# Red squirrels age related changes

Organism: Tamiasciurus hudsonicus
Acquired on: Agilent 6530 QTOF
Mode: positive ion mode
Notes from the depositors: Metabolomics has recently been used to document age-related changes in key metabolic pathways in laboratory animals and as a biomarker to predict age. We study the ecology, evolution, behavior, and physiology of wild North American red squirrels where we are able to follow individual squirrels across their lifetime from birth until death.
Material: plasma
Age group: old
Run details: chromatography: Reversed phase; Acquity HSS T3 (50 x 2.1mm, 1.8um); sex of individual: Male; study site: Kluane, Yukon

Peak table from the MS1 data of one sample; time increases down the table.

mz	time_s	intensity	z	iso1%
533.240	956	4.6e3	1	36
537.267	957	6.9e3	1	28
387.215	957	1.0e4	1	27
365.233	958	6.0e3	1	28
382.258	958	5.5e3	-	-
519.258	960	5.8e3	1	30
479.265	961	1.1e4	1	29
303.231	961	6.8e3	1	27
509.355	961	4.6e3	-	-
367.209	961	3.3e3	-	-
228.161	962	5.9e3	-	-
475.234	962	3.9e3	-	-
535.252	962	6.0e3	-	-
319.227	962	3.6e3	1	23
250.143	963	5.2e3	-	-
266.108	963	4.5e3	-	-
271.087	963	1.9e4	-	-
133.558	963	1.1e4	-	-
564.338	963	9.0e3	1	35
206.107	963	8.6e3	-	-
272.078	963	7.1e3	-	-
245.116	963	5.4e3	1	23
57.071	963	4.7e3	-	-
411.208	963	3.7e3	-	-
419.239	963	3.3e3	1	29
282.080	964	6.4e3	-	-
81.071	964	4.5e3	-	-
231.101	964	3.2e3	-	-
419.242	964	3.1e3	1	31
210.045	964	3.0e3	-	-
353.161	964	1.7e4	1	21
521.274	964	7.1e3	1	30
287.237	964	6.7e3	1	25
295.189	965	9.0e3	1	19
259.191	965	8.5e3	1	23
285.175	966	3.5e3	1	23
277.142	966	1.4e4	1	18
307.154	966	1.3e4	1	21
255.166	966	8.1e3	-	-
223.133	967	1.6e4	-	-
201.149	967	4.6e3	-	-
253.145	968	3.3e3	-	-
143.961	969	6.7e3	-	-
207.136	969	3.5e3	-	-
197.153	969	4.8e3	-	-
237.147	970	1.5e4	1	13
215.165	970	4.4e3	-	-
353.195	970	5.5e3	1	27
267.163	971	3.2e3	-	-
241.179	971	5.7e3	-	-
249.151	971	4.1e3	-	-
167.107	971	3.9e3	1	18
520.234	971	3.2e3	-	-
319.229	972	1.1e4	-	-
301.216	972	1.1e4	1	27
477.249	972	9.0e3	1	31
320.230	972	4.7e3	-	-
495.260	972	4.4e3	1	38
514.282	972	4.0e3	-	-
459.238	972	3.4e3	1	34
521.272	972	1.2e4	1	33
274.185	972	9.3e3	-	-
269.227	972	7.7e3	1	25
513.270	972	6.5e3	-	-
551.219	972	5.2e3	1	41
289.216	972	4.5e3	1	27
433.258	972	4.0e3	1	38
445.259	972	3.9e3	-	-
463.269	973	1.4e4	1	32
481.279	973	4.6e3	1	39
451.196	973	4.0e3	1	36
287.236	973	3.8e3	1	26
357.218	974	3.9e3	1	26
235.166	974	3.4e3	-	-
265.172	975	3.4e3	-	-
369.226	977	1.7e4	1	23
348.275	977	8.9e3	1	24
311.222	977	6.3e3	1	20
347.243	977	4.9e3	-	-
329.233	977	4.6e3	-	-
250.178	979	1.7e4	-	-
249.150	979	4.2e3	-	-
172.977	979	1.2e4	-	-
215.164	979	3.7e3	1	19
251.178	979	3.1e3	-	-
515.297	981	8.7e3	1	31
421.276	982	7.9e3	1	28
403.262	982	3.4e3	1	35
235.166	983	3.3e3	-	-
777.694	984	1.3e4	1	18
299.198	985	3.7e3	1	24
281.174	985	3.4e3	-	-
110.009	989	4.6e3	-	-
143.960	992	6.9e3	-	-
142.966	992	5.3e3	-	-
171.138	993	3.8e3	1	14
211.132	993	3.3e3	-	-
376.270	994	5.7e3	-	-
330.264	994	9.9e3	1	26
277.181	994	5.4e3	1	18
